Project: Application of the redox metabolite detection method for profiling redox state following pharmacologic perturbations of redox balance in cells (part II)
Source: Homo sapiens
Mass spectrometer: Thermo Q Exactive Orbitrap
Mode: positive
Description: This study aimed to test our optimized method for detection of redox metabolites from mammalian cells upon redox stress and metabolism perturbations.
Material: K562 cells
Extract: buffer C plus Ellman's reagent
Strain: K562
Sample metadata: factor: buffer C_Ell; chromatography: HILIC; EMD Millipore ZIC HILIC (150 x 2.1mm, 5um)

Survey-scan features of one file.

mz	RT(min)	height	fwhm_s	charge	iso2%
364.062	8.48	9.9e5	11	-	-
362.968	8.48	9.2e5	28	-	-
129.054	8.48	8.5e5	11	-	-
187.107	8.48	8.5e5	15	-	-
255.118	8.48	6.6e5	13	-	-
233.063	8.48	6.5e5	19	-	-
147.065	8.48	6.1e5	11	-	-
192.065	8.48	3.8e5	9	-	-
286.149	8.48	3.4e5	11	-	-
210.097	8.48	3.3e5	13	-	-
200.113	8.48	3.2e5	9	-	-
346.124	8.48	2.9e5	13	-	-
202.035	8.48	2.5e5	11	-	-
111.044	8.48	2.4e5	13	-	-
228.107	8.48	2.3e5	9	-	-
181.033	8.48	2.0e5	13	-	-
294.117	8.48	1.9e5	13	-	-
234.185	8.48	1.6e5	17	-	-
248.112	8.48	1.1e5	9	-	-
401.214	8.52	1.1e6	19	-	-
156.029	8.52	1.0e6	11	-	-
209.077	8.52	7.7e5	13	-	-
146.081	8.52	7.6e5	17	-	-
238.092	8.52	6.7e5	11	-	-
191.102	8.52	6.6e5	13	-	-
147.029	8.52	6.5e5	9	-	-
337.160	8.52	6.3e5	11	-	-
144.029	8.52	6.2e5	13	-	-
219.097	8.52	5.6e5	15	-	-
563.110	8.52	5.6e5	15	1	-
231.097	8.52	5.5e5	19	-	-
230.113	8.52	3.9e5	15	-	-
159.051	8.52	3.9e5	11	-	-
299.134	8.52	3.7e5	13	-	-
351.158	8.52	3.7e5	15	-	-
223.081	8.52	3.7e5	9	-	-
167.034	8.52	3.3e5	9	-	-
360.139	8.52	3.2e5	13	-	-
226.180	8.52	3.2e5	24	-	-
313.175	8.52	2.5e5	17	-	-
215.016	8.52	2.3e5	9	-	-
191.066	8.52	2.3e5	13	-	-
213.094	8.52	1.9e5	13	-	-
399.144	8.52	1.9e5	17	-	-
157.013	8.52	1.9e5	9	-	-
128.070	8.52	1.7e5	17	-	-
190.071	8.52	1.2e5	17	-	-
166.071	8.52	1.0e5	9	-	-
168.069	8.52	7.2e4	9	-	-
130.050	8.55	1.2e6	19	-	-
446.053	8.55	1.1e6	9	-	-
336.052	8.55	1.1e6	13	-	-
444.056	8.55	1.0e6	13	-	-
285.046	8.55	1.0e6	11	-	-
144.065	8.55	8.4e5	11	-	-
179.040	8.55	8.0e5	11	-	-
177.043	8.55	7.8e5	13	-	-
499.056	8.55	7.7e5	13	-	-
257.066	8.55	7.3e5	11	-	-
448.050	8.55	7.2e5	11	-	-
513.125	8.55	7.0e5	13	-	-
342.043	8.55	6.9e5	11	-	-
287.043	8.55	6.3e5	11	-	-
283.049	8.55	5.8e5	11	-	-
148.060	8.55	5.7e5	13	-	-
719.056	8.55	5.5e5	11	-	-
109.028	8.55	5.2e5	9	-	-
393.050	8.55	4.9e5	9	-	-
391.053	8.55	4.6e5	11	-	-
111.008	8.55	3.7e5	11	-	-
178.071	8.55	3.3e5	11	-	-
233.026	8.55	3.2e5	11	-	-
450.047	8.55	3.1e5	11	-	-
707.074	8.55	3.1e5	11	-	-
275.134	8.55	3.0e5	15	-	-
99.044	8.55	2.7e5	9	-	-
251.000	8.55	2.1e5	84	-	-
344.041	8.55	2.1e5	9	-	-
389.056	8.55	2.0e5	9	-	-
181.037	8.55	2.0e5	11	-	-
128.034	8.55	2.0e5	9	-	-
721.053	8.55	1.9e5	9	-	-
289.040	8.55	1.8e5	9	-	-
126.055	8.55	1.6e5	11	-	-
136.076	8.55	1.5e5	13	-	-
87.044	8.55	1.4e5	9	-	-
139.050	8.55	1.4e5	76	-	-
230.027	8.59	1.0e6	21	-	-
230.095	8.59	9.4e5	15	-	-
219.026	8.59	8.4e5	9	-	-
292.102	8.59	8.1e5	13	-	-
286.139	8.59	7.0e5	21	-	-
194.085	8.59	6.5e5	19	-	-
501.053	8.59	6.3e5	11	-	-
497.059	8.59	6.3e5	9	-	-
264.053	8.59	4.4e5	9	-	-
503.051	8.59	3.7e5	9	-	-
84.044	8.59	3.7e5	9	-	-
317.181	8.59	3.7e5	13	-	-
89.107	8.59	3.1e5	17	-	-
395.046	8.59	2.9e5	9	-	-
386.146	8.59	2.7e5	9	-	-
442.059	8.59	2.5e5	11	-	-
414.177	8.59	2.5e5	9	-	-
248.016	8.59	2.4e5	9	-	-
164.092	8.59	2.2e5	17	-	-
115.957	8.59	1.2e5	13	-	-
125.076	8.63	9.8e5	11	-	-
332.094	8.63	9.5e5	9	-	-
221.063	8.63	4.4e5	6	-	-
390.104	8.63	4.0e5	6	-	-
332.146	8.63	3.8e5	9	-	-
193.094	8.63	3.2e5	11	-	-
147.168	8.63	3.0e5	56	-	-
430.229	8.63	2.7e5	15	-	-
187.126	8.63	2.5e5	227	-	-
458.236	8.63	2.5e5	9	-	-
402.217	8.63	2.5e5	19	-	-
86.096	8.63	1.8e5	13	-	-
328.011	8.63	1.5e5	58	-	-
251.123	8.66	9.4e5	9	-	-
138.066	8.66	8.7e5	11	-	-
124.999	8.66	7.1e5	9	-	-
157.074	8.66	5.2e5	9	-	-
111.074	8.66	5.1e5	9	-	-
158.165	8.66	3.6e5	58	-	-
336.087	8.70	8.6e5	11	-	-
296.065	8.73	1.2e6	15	-	-
72.055	8.73	6.8e5	6	-	-
71.073	8.73	2.3e5	9	-	-
87.055	8.77	9.2e5	15	-	-
87.079	8.80	1.0e6	15	-	-
131.870	8.80	9.5e5	13	-	-
520.248	8.80	7.1e5	11	-	-
115.069	8.84	8.0e5	15	-	-
72.056	8.88	1.0e6	13	-	-
612.169	8.88	8.9e5	15	-	-
264.142	8.88	7.9e5	11	-	-
132.102	8.88	5.7e5	6	-	-
950.706	8.88	3.3e5	13	-	-
309.128	8.95	1.2e6	9	-	-
83.060	8.95	8.0e5	11	-	-
420.331	8.95	4.5e5	43	-	-
94.062	8.95	3.8e5	9	-	-
194.102	8.98	9.7e5	13	-	-
244.165	8.98	5.4e5	15	-	-
178.059	8.98	5.4e5	9	-	-
156.083	8.98	5.3e5	9	-	-
145.049	8.98	5.1e5	15	-	-
162.076	8.98	5.0e5	17	-	-
143.995	8.98	4.2e5	9	-	-
536.165	8.98	2.9e5	17	-	-
112.112	8.98	2.8e5	13	-	-
339.263	8.98	2.3e5	9	-	-
157.074	9.02	8.7e5	15	-	-
174.040	9.02	8.5e5	36	-	-
213.098	9.02	7.8e5	47	-	-
129.139	9.02	5.2e5	19	-	-
118.079	9.02	5.1e5	15	-	-
377.202	9.02	4.9e5	9	-	-
427.160	9.02	3.8e5	11	-	-
371.041	9.02	2.6e5	11	-	-
210.061	9.02	2.3e5	11	-	-
82.052	9.02	1.7e5	11	-	-
433.330	9.02	1.4e5	9	-	-
72.081	9.06	1.1e6	13	-	-
502.136	9.06	7.6e5	9	-	-
524.118	9.06	5.6e5	9	-	-
214.091	9.06	4.5e5	39	-	-
163.060	9.06	3.9e5	11	-	-
248.034	9.06	3.8e5	13	-	-
171.055	9.06	2.8e5	11	-	-
235.634	9.09	8.0e5	13	-	-
147.067	9.09	7.4e5	21	-	-
149.023	9.09	5.2e5	47	-	-
277.199	9.09	4.3e5	26	-	-
338.341	9.09	3.6e5	17	-	-
152.032	9.09	3.4e5	13	-	-
374.130	9.09	3.1e5	11	-	-
102.128	9.09	2.2e5	13	-	-
356.279	9.09	2.1e5	11	-	-
177.127	9.09	2.0e5	11	-	-
161.096	9.09	1.7e5	11	-	-
136.061	9.13	7.9e5	13	-	-
73.789	9.13	7.6e5	15	-	-
151.048	9.13	6.0e5	13	-	-
428.036	9.13	5.1e5	11	-	-
524.057	9.13	4.8e5	9	-	-
158.165	9.13	4.1e5	19	-	-
331.002	9.13	3.5e5	13	-	-
272.171	9.13	3.0e5	15	-	-
79.021	9.13	2.8e5	45	-	-
92.016	9.16	6.5e5	11	-	-
147.086	9.16	6.1e5	9	-	-
177.123	9.16	5.0e5	9	-	-
249.184	9.16	4.5e5	47	-	-
358.164	9.16	4.0e5	11	-	-
130.039	9.16	3.9e5	9	-	-
130.062	9.16	3.8e5	13	-	-
811.109	9.16	3.4e5	9	-	-
194.084	9.16	3.1e5	17	-	-
304.161	9.16	3.0e5	9	-	-
130.032	9.16	2.2e5	9	-	-
789.130	9.20	8.7e5	13	-	-
130.089	9.20	7.6e5	21	-	-
190.118	9.20	7.4e5	13	-	-
293.145	9.20	6.3e5	11	-	-
130.011	9.20	5.6e5	19	-	-
914.142	9.20	3.4e5	9	-	-
147.321	9.20	3.3e5	13	-	-
112.023	9.20	2.9e5	13	-	-
195.123	9.20	2.7e5	17	-	-
146.834	9.20	2.5e5	15	-	-
397.105	9.23	5.8e5	9	-	-
85.028	9.23	4.8e5	43	-	-
129.848	9.23	2.6e5	15	-	-
251.000	9.23	2.3e5	13	-	-
147.085	9.27	6.5e5	26	-	-
147.030	9.27	6.5e5	9	-	-
149.083	9.27	5.6e5	19	-	-
112.039	9.27	4.3e5	17	-	-
147.096	9.27	4.2e5	11	-	-
85.052	9.27	2.6e5	13	-	-
626.239	9.27	2.3e5	11	-	-
633.118	9.31	1.1e6	9	-	-
376.051	9.31	1.0e6	15	-	-
127.021	9.31	9.9e5	13	-	-
108.011	9.31	9.3e5	13	-	-
883.147	9.31	6.6e5	9	-	-
458.100	9.31	4.5e5	24	-	-
708.129	9.31	4.4e5	17	-	-
833.143	9.31	3.1e5	15	-	-
167.048	9.31	2.9e5	9	-	-
149.077	9.31	2.6e5	15	-	-
258.075	9.34	9.5e5	13	-	-
758.132	9.34	9.2e5	9	-	-
143.048	9.34	6.2e5	13	-	-
751.093	9.34	4.7e5	13	-	-
323.144	9.34	4.4e5	13	-	-
127.019	9.34	4.4e5	17	-	-
383.089	9.34	4.1e5	9	-	-
876.106	9.34	2.6e5	11	-	-
313.143	9.34	2.5e5	26	-	-
133.069	9.34	2.4e5	13	-	-
525.043	9.34	1.9e5	11	-	-
378.046	9.34	1.7e5	9	-	-
134.058	9.38	9.6e5	11	-	-
265.114	9.38	5.2e5	9	-	-
90.057	9.38	3.2e5	9	-	-
483.108	9.38	2.7e5	11	-	-
91.052	9.38	2.0e5	11	-	-
163.133	9.38	1.7e5	9	-	-
493.110	9.38	1.7e5	9	-	-
72.081	9.38	1.7e5	15	-	-
158.154	9.38	1.5e5	13	-	-
495.138	9.38	1.5e5	9	-	-
72.044	9.41	8.4e5	11	-	-
159.029	9.41	8.1e5	17	-	-
266.086	9.41	6.2e5	11	-	-
775.073	9.41	5.4e5	15	-	-
868.366	9.41	3.8e5	15	1	-
231.097	9.41	3.5e5	13	-	-
244.165	9.41	3.4e5	17	-	-
233.076	9.41	3.2e5	9	-	-
351.055	9.41	2.5e5	13	-	-
118.079	9.41	2.0e5	17	-	-
138.102	9.41	1.3e5	9	-	-
190.071	9.45	9.3e5	13	-	-
204.043	9.45	7.6e5	24	-	-
113.023	9.45	6.1e5	17	-	-
273.018	9.45	6.1e5	17	-	-
284.028	9.45	4.6e5	13	-	-
111.008	9.45	4.5e5	19	-	-
361.171	9.45	3.9e5	9	-	-
774.077	9.45	3.8e5	11	-	-
395.024	9.45	3.2e5	9	-	-
144.982	9.45	2.7e5	24	-	-
115.039	9.45	2.7e5	17	-	-
172.060	9.45	2.6e5	13	-	-
130.022	9.45	2.4e5	13	-	-
87.063	9.45	2.3e5	9	-	-
204.134	9.45	2.3e5	11	-	-
132.102	9.45	2.0e5	21	-	-
210.061	9.45	1.8e5	15	-	-
306.075	9.45	1.2e5	9	-	-
136.061	9.48	1.1e6	13	-	-
375.053	9.48	8.0e5	9	-	-
567.050	9.48	6.6e5	17	1	-
375.040	9.48	5.8e5	17	-	-
361.057	9.48	4.8e5	13	-	-
551.073	9.48	4.4e5	13	1	-
516.033	9.48	4.3e5	19	-	-
101.060	9.48	3.4e5	11	-	-
274.103	9.48	2.8e5	13	-	-
868.867	9.48	2.8e5	13	-	-
465.015	9.48	2.7e5	11	-	-
372.044	9.48	2.6e5	9	-	-
100.076	9.48	2.6e5	11	-	-
210.087	9.48	2.4e5	9	-	-
256.012	9.48	2.4e5	15	-	-
500.055	9.48	2.2e5	15	-	-
214.986	9.48	2.1e5	13	-	-
119.085	9.48	1.9e5	13	-	-
449.050	9.48	1.9e5	13	-	-
146.980	9.48	1.8e5	11	-	-
119.090	9.48	1.8e5	15	-	-
194.117	9.48	1.6e5	11	-	-
270.054	9.48	1.5e5	9	-	-
161.128	9.48	1.4e5	11	-	-
284.079	9.48	1.1e5	9	-	-
333.176	9.52	7.1e5	11	-	-
162.076	9.52	6.0e5	15	-	-
263.073	9.52	5.9e5	9	-	-
391.018	9.52	5.8e5	19	-	-
267.097	9.52	4.3e5	11	-	-
505.069	9.52	3.8e5	11	-	-
232.042	9.52	3.5e5	9	-	-
391.193	9.52	3.5e5	9	-	-
129.139	9.52	3.2e5	15	-	-
234.077	9.52	3.1e5	9	-	-
219.097	9.52	2.9e5	9	-	-
371.042	9.52	2.8e5	11	-	-
214.995	9.52	2.5e5	9	-	-
144.065	9.52	1.9e5	13	-	-
264.090	9.52	1.6e5	9	-	-
433.330	9.52	1.6e5	9	-	-
74.060	9.52	1.4e5	13	-	-
101.017	9.52	1.4e5	9	-	-
252.997	9.52	1.3e5	9	-	-
158.096	9.52	9.6e4	11	-	-
308.097	9.52	7.2e4	6	-	-
190.107	9.56	4.1e5	41	-	-
331.002	9.56	3.5e5	21	-	-
113.107	9.56	1.3e5	15	-	-
538.134	9.59	8.4e5	11	-	-
239.139	9.59	6.3e5	26	-	-
158.165	9.59	2.0e5	9	-	-
242.077	9.63	9.0e5	13	-	-
86.096	9.63	7.5e5	6	-	-
183.734	9.66	8.8e5	13	-	-
184.416	9.66	7.7e5	13	-	-
80.973	9.66	3.4e5	9	-	-
572.186	9.70	1.0e6	13	-	-
104.107	9.70	1.0e6	6	-	-
166.062	9.70	6.3e5	13	-	-
71.073	9.70	5.6e5	15	-	-
217.066	9.70	4.9e5	11	-	-
91.771	9.70	2.7e5	11	-	-
154.074	9.73	4.9e5	11	-	-
91.784	9.73	4.3e5	15	-	-
381.103	9.77	6.9e5	9	-	-
340.111	9.77	5.5e5	13	-	-
149.057	9.77	3.8e5	13	-	-
164.074	9.77	2.8e5	13	-	-
184.051	9.81	5.3e5	9	-	-
420.331	9.84	6.0e5	165	-	-
113.071	9.84	3.1e5	9	-	-
538.134	9.84	2.8e5	9	-	-
116.070	9.88	5.1e5	76	-	-
401.139	9.88	3.9e5	11	-	-
356.279	9.88	2.4e5	158	-	-
162.076	9.91	1.1e6	11	-	-
184.060	9.91	1.0e6	11	-	-
74.024	9.91	3.3e5	11	-	-
195.123	9.91	2.7e5	167	-	-
335.091	9.91	2.0e5	11	-	-
76.458	9.91	1.6e5	13	-	-
116.034	9.95	9.1e5	13	-	-
376.026	9.95	6.7e5	15	-	-
274.068	9.95	4.3e5	13	-	-
135.048	9.95	3.4e5	11	-	-
272.999	9.95	3.2e5	6	-	-
139.055	9.95	2.6e5	11	-	-
430.037	9.95	1.8e5	15	-	-
187.126	9.95	1.8e5	15	-	-
110.071	9.98	8.0e5	17	-	-
505.100	9.98	5.1e5	9	-	-
165.088	9.98	3.7e5	19	-	-
279.685	9.98	1.8e5	15	-	-
414.005	9.98	1.6e5	11	-	-
170.092	10.02	4.6e5	45	-	-
378.069	10.02	3.0e5	15	-	-
611.101	10.02	2.8e5	11	-	-
79.021	10.02	1.9e5	56	-	-
339.069	10.06	2.4e5	11	-	-
277.150	10.06	2.2e5	13	-	-
138.102	10.06	1.3e5	84	-	-
475.094	10.06	1.3e5	9	-	-
240.142	10.06	1.3e5	9	-	-
82.014	10.06	1.0e5	9	-	-
315.142	10.06	9.5e4	11	-	-
448.047	10.09	7.6e5	13	1	-
258.109	10.09	6.3e5	97	-	-
639.072	10.09	5.7e5	13	-	-
310.112	10.09	3.8e5	13	-	-
275.052	10.09	2.7e5	9	-	-
417.090	10.09	2.3e5	13	-	-
544.122	10.09	2.1e5	11	-	-
431.072	10.09	1.7e5	13	-	-
330.008	10.09	1.4e5	19	-	-
